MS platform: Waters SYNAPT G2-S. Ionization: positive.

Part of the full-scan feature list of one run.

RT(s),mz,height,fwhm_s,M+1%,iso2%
949,801.232,1.7e2,15,-,-
949,144.102,1.4e2,17,-,-
949,286.339,1.4e2,15,-,-
950,833.246,4.3e2,25,-,-
950,711.213,2.3e2,8,-,-
950,281.049,1.8e2,9,-,-
950,126.055,1.5e2,19,-,-
950,242.284,1.5e2,23,-,-
951,762.203,1.7e2,7,-,-
951,376.353,1.2e2,7,-,-
953,762.228,1.4e2,14,-,-
954,538.162,2.9e2,10,-,-
954,707.125,1.8e2,17,-,-
954,269.302,1.6e2,33,-,-
954,273.166,1.3e2,16,-,-
955,230.247,3.8e2,5,-,-
955,181.170,2.2e2,10,-,-
955,280.096,2.0e2,31,-,-
955,389.396,1.4e2,22,-,-
956,488.505,2.6e2,4,-,-
956,614.177,1.5e2,7,-,-
957,198.160,1.6e2,5,-,-
958,326.378,3.7e2,18,-,-
958,659.475,2.2e2,6,-,-
958,213.113,1.6e2,15,-,-
958,187.126,1.3e2,25,-,-
959,688.196,2.9e2,29,-,-
959,355.068,2.6e2,14,-,-
959,139.123,1.9e2,45,-,-
959,368.423,1.7e2,24,-,-
959,213.239,1.2e2,9,-,-
960,354.287,2.5e2,6,-,-
960,613.174,1.5e2,12,-,-
961,832.243,4.4e2,6,-,-
961,354.282,4.3e2,6,22,-
961,233.079,1.8e2,8,-,-
961,752.241,1.5e2,17,-,-
962,169.133,4.0e2,11,-,-
962,199.179,2.1e2,16,-,-
962,209.172,1.6e2,12,-,-
